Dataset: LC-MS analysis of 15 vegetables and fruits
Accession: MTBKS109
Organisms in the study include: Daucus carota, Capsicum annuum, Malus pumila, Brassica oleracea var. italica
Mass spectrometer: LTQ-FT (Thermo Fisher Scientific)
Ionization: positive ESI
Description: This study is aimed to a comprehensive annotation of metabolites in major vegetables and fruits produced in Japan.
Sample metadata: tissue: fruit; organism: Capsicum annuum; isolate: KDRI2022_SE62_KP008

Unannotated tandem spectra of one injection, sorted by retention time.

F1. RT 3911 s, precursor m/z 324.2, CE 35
306.1 [14],
268.1 [999],
212.1 [36]

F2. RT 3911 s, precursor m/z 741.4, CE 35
723.3 [999],
704.9 [305],
697.3 [489],
695.0 [477],
693.1 [283],
665.1 [237],
595.2 [810],
586.0 [304],
579.5 [333],
561.5 [245],
559.6 [332],
543.3 [232],
479.1 [375],
451.4 [181],
449.3 [218],
433.4 [182],
415.3 [417],
360.8 [276],
353.1 [234],
306.3 [231],
300.8 [199],
287.1 [237],
279.2 [270],
271.3 [195],
269.3 [539],
268.4 [408],
256.9 [249],
240.9 [184]

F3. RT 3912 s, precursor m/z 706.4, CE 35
689.3 [999],
664.3 [122],
641.3 [143],
633.3 [89],
618.2 [89],
598.3 [120],
561.5 [170],
509.8 [270],
466.3 [118],
456.4 [99],
443.4 [169],
425.1 [101],
400.8 [393],
364.2 [225],
345.1 [326],
309.2 [485],
308.2 [162],
293.2 [139],
291.2 [105],
283.4 [89],
271.1 [99],
268.2 [87],
253.4 [175],
235.0 [93],
221.5 [99],
219.2 [143],
218.1 [206],
215.4 [108]

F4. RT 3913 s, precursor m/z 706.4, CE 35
688.8 [135],
687.6 [168],
653.2 [193],
489.5 [207],
473.1 [189],
455.1 [325],
407.4 [273],
393.3 [193],
379.4 [126],
365.3 [214],
363.3 [999],
345.1 [148],
327.1 [173],
309.4 [156],
308.8 [154],
297.0 [118],
292.9 [253],
289.4 [124],
287.2 [125],
283.4 [159],
271.2 [214],
269.1 [179],
253.2 [188],
243.2 [109],
235.3 [120],
227.1 [281],
225.0 [154],
217.3 [149]

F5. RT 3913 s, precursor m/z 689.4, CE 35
672.2 [221],
671.1 [999],
670.5 [317],
657.4 [255],
656.1 [303],
654.3 [348],
653.2 [518],
645.5 [475],
632.0 [238],
599.0 [215],
591.9 [260],
571.5 [812],
562.4 [390],
557.4 [180],
543.0 [720],
527.1 [403],
524.2 [224],
519.1 [187],
509.2 [596],
407.1 [248],
396.8 [191],
392.8 [310],
381.0 [226],
363.3 [268],
361.0 [322],
344.9 [220],
329.0 [176],
271.4 [272]

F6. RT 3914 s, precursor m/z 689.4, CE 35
672.9 [405],
671.8 [999],
669.1 [396],
660.0 [240],
658.8 [603],
654.1 [80],
646.8 [95],
646.1 [266],
638.1 [218],
631.4 [311],
623.2 [208],
556.6 [112],
544.5 [105],
527.8 [141],
497.1 [98],
496.2 [901],
463.1 [95],
440.1 [99],
437.0 [158],
411.0 [362],
410.1 [201],
398.1 [126],
397.1 [166],
390.3 [275],
375.1 [91],
346.3 [170],
287.1 [90],
222.2 [112]

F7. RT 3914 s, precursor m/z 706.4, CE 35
689.5 [682],
688.4 [561],
663.1 [298],
629.1 [374],
609.0 [417],
605.3 [323],
561.1 [348],
552.9 [399],
538.5 [317],
490.3 [335],
472.3 [500],
456.4 [529],
432.5 [317],
429.2 [542],
395.2 [361],
383.0 [305],
382.2 [502],
364.3 [419],
363.1 [301],
327.4 [749],
296.2 [344],
293.1 [741],
283.9 [559],
281.2 [352],
271.1 [386],
269.2 [427],
255.2 [373],
218.2 [999]

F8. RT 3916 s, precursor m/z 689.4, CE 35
675.2 [190],
673.5 [194],
672.3 [953],
671.5 [231],
659.2 [999],
654.5 [420],
645.9 [858],
636.4 [514],
629.4 [145],
615.6 [312],
605.5 [312],
570.1 [307],
556.1 [807],
549.2 [145],
543.6 [582],
497.2 [309],
496.2 [546],
491.4 [306],
486.9 [253],
452.8 [194],
452.1 [147],
450.1 [184],
443.2 [259],
412.1 [324],
411.1 [630],
398.4 [226],
397.0 [193],
342.9 [147]

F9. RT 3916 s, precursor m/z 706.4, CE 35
689.3 [999],
636.3 [165],
627.2 [177],
621.3 [258],
545.4 [336],
525.4 [176],
509.4 [267],
492.4 [180],
474.3 [179],
437.3 [372],
429.3 [171],
418.9 [223],
412.4 [221],
400.8 [169],
399.3 [224],
377.3 [176],
345.3 [331],
327.9 [841],
320.1 [247],
307.4 [175],
292.6 [192],
266.1 [278],
257.4 [294],
241.2 [204],
226.9 [217],
218.3 [477],
217.2 [766],
207.3 [175]

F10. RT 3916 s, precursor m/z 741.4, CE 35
722.9 [999],
711.4 [219],
687.5 [343],
671.5 [220],
654.8 [272],
645.0 [173],
611.3 [239],
595.6 [200],
579.5 [321],
578.8 [251],
559.4 [268],
552.7 [202],
541.7 [167],
523.4 [228],
473.4 [211],
455.2 [232],
452.4 [471],
433.4 [614],
415.1 [387],
413.3 [232],
379.4 [165],
377.1 [178],
369.4 [377],
361.5 [188],
337.7 [202],
295.0 [225],
287.2 [630],
269.2 [372]

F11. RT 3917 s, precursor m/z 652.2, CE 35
635.4 [11],
634.5 [38],
633.6 [18],
607.5 [11],
592.4 [13],
591.3 [21],
547.5 [13],
426.3 [13],
404.1 [999],
193.9 [104]

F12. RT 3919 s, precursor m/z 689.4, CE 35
671.6 [110],
660.3 [97],
659.1 [921],
658.3 [125],
654.5 [157],
653.6 [142],
646.1 [999],
644.8 [149],
622.0 [148],
616.2 [300],
605.4 [155],
604.0 [285],
580.3 [70],
576.0 [80],
556.2 [100],
541.7 [172],
509.8 [128],
496.7 [140],
495.9 [598],
450.5 [160],
442.0 [144],
418.3 [122],
410.7 [103],
407.8 [152],
402.2 [77],
328.4 [106],
274.3 [81],
249.2 [75]

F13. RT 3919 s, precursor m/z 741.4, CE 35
723.3 [999],
715.8 [461],
705.4 [461],
657.8 [291],
635.0 [221],
633.0 [312],
620.8 [197],
607.4 [248],
599.5 [417],
595.4 [209],
592.7 [293],
579.5 [512],
578.7 [474],
577.3 [736],
561.2 [316],
559.3 [256],
550.4 [280],
485.4 [183],
453.3 [198],
449.1 [449],
433.1 [378],
415.2 [614],
287.2 [825],
281.0 [322],
271.1 [447],
269.2 [905],
263.0 [190],
229.3 [193]

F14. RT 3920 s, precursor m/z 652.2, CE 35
634.4 [12],
633.5 [31],
614.8 [17],
591.6 [12],
589.6 [11],
535.0 [16],
404.0 [999],
372.1 [13],
194.0 [115]

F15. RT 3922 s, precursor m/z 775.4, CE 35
758.1 [312],
757.5 [586],
756.7 [710],
740.3 [212],
739.5 [107],
731.1 [315],
729.5 [999],
711.8 [66],
669.1 [522],
621.5 [500],
620.5 [416],
615.8 [260],
583.5 [413],
581.0 [217],
579.1 [465],
554.7 [116],
553.1 [177],
552.4 [204],
527.6 [73],
512.7 [324],
505.8 [159],
464.1 [94],
440.0 [121],
369.9 [128],
340.8 [87],
316.9 [135]

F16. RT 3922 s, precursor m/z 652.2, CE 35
634.1 [19],
593.3 [17],
449.5 [23],
441.1 [18],
404.1 [999],
363.1 [11],
194.0 [160]

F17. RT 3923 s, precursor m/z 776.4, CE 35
758.6 [999],
756.7 [117],
740.4 [337],
732.3 [276],
731.3 [60],
730.5 [323],
722.3 [72],
714.8 [237],
713.1 [173],
705.3 [96],
691.3 [47],
682.5 [457],
676.4 [215],
675.3 [202],
660.1 [135],
646.2 [241],
624.6 [160],
614.7 [236],
613.3 [59],
528.5 [97],
493.1 [133],
486.2 [159],
463.4 [97],
405.0 [209],
376.5 [121],
298.4 [72]

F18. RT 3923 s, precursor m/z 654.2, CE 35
638.7 [23],
636.3 [140],
635.2 [93],
610.3 [60],
609.4 [52],
601.1 [21],
558.1 [24],
549.1 [22],
537.3 [27],
480.2 [37],
452.1 [69],
451.2 [729],
449.2 [22],
442.2 [32],
433.2 [48],
425.1 [41],
414.9 [54],
407.2 [74],
406.1 [999],
405.4 [85],
404.0 [36],
372.9 [30],
365.2 [21],
364.2 [39],
363.1 [134],
327.3 [24],
281.2 [21],
193.8 [76]

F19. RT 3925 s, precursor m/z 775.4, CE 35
757.2 [999],
748.7 [81],
741.7 [141],
731.3 [457],
709.8 [140],
703.1 [54],
694.6 [67],
681.5 [47],
671.4 [216],
620.3 [158],
607.8 [61],
599.4 [186],
597.6 [113],
583.2 [57],
535.5 [93],
532.2 [48],
529.0 [54],
521.5 [67],
515.6 [51],
513.5 [103],
497.2 [61],
489.3 [54],
488.7 [48],
467.3 [273],
453.2 [81],
429.3 [128],
379.4 [145],
304.2 [77]

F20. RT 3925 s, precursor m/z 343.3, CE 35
325.2 [999],
307.3 [38]

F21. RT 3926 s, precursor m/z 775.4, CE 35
775.7 [111],
758.4 [999],
757.7 [864],
731.7 [78],
730.1 [87],
723.1 [168],
713.5 [417],
698.9 [195],
696.9 [707],
638.8 [599],
629.7 [332],
620.2 [170],
614.5 [639],
603.5 [194],
602.9 [717],
587.4 [235],
584.7 [414],
577.2 [318],
496.4 [103],
443.6 [95],
372.2 [103],
335.5 [95]

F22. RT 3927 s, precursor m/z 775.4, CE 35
767.1 [573],
757.4 [967],
747.4 [411],
732.5 [176],
731.5 [814],
729.2 [634],
716.9 [652],
709.2 [291],
707.0 [999],
689.7 [215],
668.3 [293],
641.2 [683],
629.4 [265],
620.2 [547],
612.4 [344],
608.2 [318],
599.5 [421],
596.5 [505],
582.5 [409],
569.0 [215],
561.3 [439],
557.4 [720],
426.1 [695],
314.3 [358],
307.2 [175],
295.3 [163],
293.2 [337],
245.1 [293]

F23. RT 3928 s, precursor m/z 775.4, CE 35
766.8 [208],
758.2 [813],
757.4 [977],
743.7 [576],
741.3 [739],
739.7 [461],
732.3 [157],
727.6 [159],
715.9 [241],
699.4 [328],
690.7 [215],
688.2 [318],
686.9 [228],
685.6 [232],
631.2 [176],
630.4 [442],
614.7 [999],
578.3 [213],
569.6 [365],
538.0 [395],
501.3 [119],
462.3 [303],
368.3 [339],
325.1 [130],
305.6 [348],
284.9 [265]

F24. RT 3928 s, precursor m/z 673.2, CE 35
656.3 [410],
655.5 [999],
654.7 [467],
645.5 [329],
641.3 [450],
637.5 [233],
630.3 [525],
624.0 [274],
596.0 [261],
594.4 [160],
592.0 [267],
587.1 [213],
571.1 [245],
569.9 [201],
526.4 [310],
510.6 [398],
509.5 [363],
497.0 [145],
488.1 [173],
487.5 [154],
485.1 [384],
447.3 [200],
407.2 [187],
367.4 [343],
299.3 [350],
271.4 [289],
239.1 [214],
238.4 [286]

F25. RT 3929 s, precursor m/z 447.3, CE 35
430.3 [272],
429.3 [999],
411.8 [141],
411.0 [298],
382.8 [168],
367.3 [86],
365.3 [122],
351.3 [80],
309.4 [81],
303.1 [258],
297.3 [106],
295.4 [106],
285.1 [470],
283.1 [182],
267.3 [401],
257.2 [215],
255.0 [312],
245.5 [106],
243.3 [114],
239.4 [80],
231.2 [125],
229.2 [309],
223.3 [92],
202.9 [115],
189.1 [197],
183.1 [108],
159.1 [87],
156.2 [96]

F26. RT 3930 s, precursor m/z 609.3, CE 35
591.2 [999],
574.0 [75],
573.1 [463],
564.0 [86],
563.1 [67],
555.4 [112],
528.4 [59],
489.4 [68],
475.2 [118],
447.2 [431],
432.7 [86],
429.2 [155],
367.1 [56],
365.1 [55],
339.4 [101],
337.3 [171],
325.4 [62],
309.2 [83],
303.3 [185],
285.1 [276],
283.0 [55],
269.5 [69],
267.2 [55],
256.9 [140],
254.9 [73],
245.2 [72],
229.3 [58],
187.1 [138]

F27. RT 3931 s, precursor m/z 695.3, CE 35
677.3 [999],
676.6 [650],
663.2 [247],
660.1 [221],
659.2 [877],
641.1 [261],
635.4 [217],
623.2 [473],
622.3 [387],
575.1 [292],
573.5 [212],
555.3 [222],
533.4 [381],
515.0 [219],
495.3 [267],
483.1 [163],
469.1 [225],
467.5 [206],
459.5 [330],
447.3 [255],
444.9 [216],
387.3 [195],
369.4 [186],
346.0 [178],
339.3 [166],
321.3 [175],
285.3 [277],
229.1 [238]

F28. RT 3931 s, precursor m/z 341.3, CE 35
325.2 [999],
307.1 [33]

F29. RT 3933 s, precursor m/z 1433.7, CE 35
1388.8 [598],
1213.7 [909],
1038.5 [680],
1016.9 [449],
991.3 [316],
960.1 [999]

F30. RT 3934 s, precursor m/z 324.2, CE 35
306.0 [14],
268.1 [999],
212.1 [32]
